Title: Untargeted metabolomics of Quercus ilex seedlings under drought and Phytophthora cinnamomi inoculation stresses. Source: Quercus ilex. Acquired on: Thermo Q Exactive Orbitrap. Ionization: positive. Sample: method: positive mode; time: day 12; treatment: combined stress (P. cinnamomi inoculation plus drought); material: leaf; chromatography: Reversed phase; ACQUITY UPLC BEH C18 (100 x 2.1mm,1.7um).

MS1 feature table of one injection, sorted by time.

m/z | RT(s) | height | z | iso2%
334.222 | 290 | 1.1e6 | - | -
345.144 | 290 | 9.2e5 | - | -
169.122 | 290 | 6.8e6 | 1 | -
317.138 | 290 | 4.6e6 | 1 | -
443.097 | 290 | 3.9e6 | - | -
175.148 | 290 | 2.6e6 | 1 | -
481.227 | 290 | 2.3e6 | 1 | -
197.117 | 290 | 2.0e6 | - | -
123.044 | 290 | 1.6e6 | - | -
463.217 | 290 | 1.5e6 | - | -
273.075 | 290 | 1.0e6 | - | -
509.163 | 290 | 9.5e5 | - | -
123.117 | 291 | 6.2e6 | - | -
133.101 | 291 | 4.8e6 | 1 | -
503.209 | 291 | 4.2e6 | 1 | -
204.159 | 291 | 1.9e6 | - | -
232.190 | 291 | 1.7e6 | - | -
419.152 | 291 | 1.5e6 | - | -
615.206 | 291 | 1.4e6 | - | -
413.214 | 291 | 1.2e6 | - | -
195.100 | 291 | 1.2e6 | - | -
498.364 | 292 | 2.5e6 | 1 | -
233.078 | 292 | 1.7e6 | - | -
549.194 | 292 | 1.2e6 | - | -
365.159 | 292 | 1.2e6 | - | -
467.152 | 293 | 6.7e6 | 1 | -
252.086 | 293 | 3.5e6 | - | -
462.196 | 293 | 3.2e6 | - | -
431.097 | 293 | 2.7e6 | - | -
443.188 | 293 | 2.5e6 | - | -
329.159 | 293 | 2.0e6 | - | -
267.086 | 293 | 2.0e6 | - | -
274.068 | 293 | 1.3e6 | - | -
422.108 | 293 | 1.2e6 | - | -
427.159 | 293 | 1.2e6 | - | -
521.183 | 293 | 1.0e6 | - | -
131.085 | 293 | 9.8e5 | - | -
207.062 | 294 | 8.7e6 | - | -
161.132 | 294 | 5.9e6 | - | -
135.117 | 294 | 5.1e6 | - | -
123.080 | 294 | 4.4e6 | - | -
153.091 | 294 | 3.2e6 | - | -
101.060 | 294 | 2.9e6 | - | -
147.117 | 294 | 2.7e6 | - | -
109.065 | 294 | 2.4e6 | - | -
119.085 | 294 | 2.4e6 | - | -
193.159 | 294 | 2.4e6 | - | -
441.196 | 294 | 1.9e6 | - | -
432.259 | 294 | 1.9e6 | 1 | -
272.185 | 294 | 1.9e6 | - | -
105.070 | 294 | 1.9e6 | - | -
213.077 | 294 | 1.7e6 | - | -
135.080 | 294 | 1.5e6 | - | -
170.057 | 294 | 1.4e6 | - | -
191.106 | 294 | 1.3e6 | - | -
219.101 | 294 | 1.2e6 | - | -
440.112 | 294 | 1.2e6 | 1 | -
151.075 | 294 | 1.1e6 | - | -
371.206 | 294 | 9.3e5 | - | -
193.086 | 294 | 6.3e6 | 1 | -
409.110 | 294 | 4.9e6 | 1 | -
404.155 | 294 | 4.2e6 | 1 | -
405.173 | 294 | 3.5e6 | 1 | -
429.209 | 294 | 2.7e6 | 1 | -
369.117 | 294 | 2.5e6 | - | -
193.049 | 294 | 2.4e6 | - | -
579.204 | 294 | 1.9e6 | 1 | -
395.170 | 294 | 1.9e6 | - | -
171.138 | 294 | 1.5e6 | - | -
394.231 | 294 | 1.4e6 | - | -
373.149 | 294 | 1.2e6 | - | -
371.167 | 295 | 3.7e6 | 1 | -
435.128 | 295 | 3.6e6 | - | -
211.130 | 295 | 2.9e6 | 1 | -
593.165 | 295 | 1.9e6 | - | -
359.131 | 295 | 1.6e6 | - | -
265.141 | 295 | 1.4e6 | - | -
195.138 | 295 | 1.1e6 | - | -
172.978 | 295 | 1.0e6 | - | -
391.138 | 296 | 9.1e6 | 1 | -
413.120 | 296 | 7.0e6 | 1 | -
184.097 | 296 | 2.9e6 | - | -
311.149 | 296 | 2.6e6 | 1 | -
485.199 | 296 | 2.0e6 | - | -
451.217 | 296 | 1.6e6 | - | -
433.206 | 296 | 1.4e6 | - | -
468.243 | 296 | 1.3e6 | - | -
347.149 | 296 | 1.1e6 | - | -
411.199 | 297 | 4.3e6 | 1 | -
131.049 | 297 | 2.7e6 | - | -
239.089 | 297 | 2.0e6 | - | -
583.453 | 297 | 1.8e6 | - | -
127.112 | 297 | 1.8e6 | - | -
609.215 | 297 | 1.6e6 | - | -
581.220 | 297 | 1.2e6 | - | -
217.107 | 297 | 1.1e6 | - | -
379.172 | 297 | 1.1e6 | - | -
223.094 | 298 | 6.6e6 | 1 | -
227.164 | 298 | 5.5e6 | 1 | -
167.107 | 298 | 4.3e6 | 1 | -
439.157 | 298 | 2.9e6 | - | -
165.091 | 298 | 2.7e6 | - | -
292.230 | 298 | 2.3e6 | - | -
605.220 | 298 | 2.2e6 | 1 | -
413.214 | 298 | 2.0e6 | - | -
267.122 | 298 | 1.9e6 | - | -
600.264 | 298 | 1.4e6 | - | -
434.201 | 298 | 1.4e6 | - | -
433.146 | 298 | 1.1e6 | - | -
195.101 | 298 | 8.4e6 | - | -
167.070 | 298 | 7.1e6 | 1 | -
211.096 | 298 | 5.5e6 | 1 | -
307.115 | 298 | 5.1e6 | - | -
249.146 | 298 | 3.4e6 | - | -
303.134 | 298 | 3.2e6 | - | -
212.104 | 298 | 3.1e6 | - | -
233.078 | 298 | 3.0e6 | - | -
305.065 | 298 | 3.0e6 | - | -
319.117 | 298 | 2.9e6 | - | -
437.141 | 298 | 2.9e6 | 1 | -
107.049 | 298 | 2.8e6 | - | -
207.099 | 298 | 2.7e6 | - | -
267.156 | 298 | 2.5e6 | - | -
422.144 | 298 | 1.9e6 | - | -
189.088 | 298 | 1.7e6 | - | -
258.170 | 298 | 1.7e6 | - | -
285.133 | 298 | 1.5e6 | - | -
437.235 | 298 | 1.5e6 | - | -
432.280 | 298 | 1.4e6 | - | -
172.978 | 298 | 1.0e6 | - | -
147.044 | 299 | 3.3e6 | - | -
179.070 | 299 | 2.8e6 | - | -
165.054 | 299 | 2.7e6 | - | -
311.194 | 299 | 2.1e6 | - | -
471.354 | 299 | 1.8e6 | - | -
512.194 | 299 | 1.1e6 | 1 | -
365.134 | 300 | 6.7e6 | - | -
114.091 | 300 | 4.5e6 | - | -
475.121 | 300 | 3.7e6 | 1 | -
499.144 | 300 | 1.8e6 | - | -
359.170 | 300 | 1.6e6 | - | -
491.173 | 300 | 1.5e6 | - | -
93.070 | 300 | 1.4e6 | - | -
133.101 | 301 | 8.3e6 | 1 | -
123.117 | 301 | 7.2e6 | 1 | -
433.131 | 301 | 4.5e6 | - | -
181.086 | 301 | 4.2e6 | - | -
271.085 | 301 | 1.7e6 | - | -
221.078 | 301 | 1.5e6 | - | -
179.106 | 301 | 1.4e6 | - | -
232.190 | 301 | 1.2e6 | - | -
213.073 | 301 | 9.1e5 | - | -
297.094 | 302 | 2.9e6 | - | -
219.100 | 302 | 2.7e6 | - | -
311.149 | 302 | 2.3e6 | 1 | -
515.187 | 302 | 2.2e6 | - | -
395.131 | 302 | 1.9e6 | - | -
359.076 | 302 | 1.9e6 | - | -
329.159 | 302 | 1.9e6 | 1 | -
369.152 | 302 | 1.8e6 | 1 | -
242.175 | 302 | 1.4e6 | - | -
537.169 | 302 | 1.3e6 | - | -
335.123 | 302 | 1.2e6 | - | -
317.113 | 302 | 1.2e6 | - | -
489.157 | 302 | 1.1e6 | - | -
225.109 | 303 | 4.9e6 | - | -
185.117 | 303 | 4.6e6 | - | -
257.102 | 303 | 4.3e6 | 1 | -
435.128 | 303 | 3.5e6 | - | -
457.204 | 303 | 3.5e6 | 1 | -
210.110 | 303 | 3.1e6 | - | -
425.141 | 303 | 2.0e6 | - | -
170.117 | 303 | 2.0e6 | - | -
414.196 | 303 | 1.6e6 | - | -
292.139 | 303 | 1.3e6 | - | -
587.194 | 303 | 1.2e6 | - | -
283.151 | 303 | 1.2e6 | - | -
188.128 | 303 | 1.1e6 | - | -
283.081 | 303 | 1.0e6 | - | -
345.154 | 303 | 9.2e5 | - | -
487.214 | 303 | 7.0e6 | 1 | -
465.233 | 303 | 2.3e6 | - | -
489.231 | 303 | 2.0e6 | - | -
245.092 | 303 | 1.5e6 | - | -
551.187 | 303 | 1.1e6 | - | -
172.133 | 304 | 6.4e6 | 1 | -
226.141 | 304 | 3.5e6 | 1 | -
194.115 | 304 | 3.3e6 | - | -
223.060 | 304 | 2.3e6 | - | -
477.194 | 304 | 2.3e6 | - | -
563.209 | 304 | 1.9e6 | 1 | -
267.156 | 304 | 1.8e6 | - | -
187.133 | 304 | 1.8e6 | - | -
195.065 | 305 | 3.3e6 | - | -
273.075 | 305 | 2.4e6 | - | -
177.054 | 305 | 1.8e6 | - | -
417.152 | 305 | 1.8e6 | - | -
341.157 | 305 | 9.4e5 | - | -
557.183 | 306 | 5.2e6 | 1 | -
267.122 | 306 | 3.1e6 | - | -
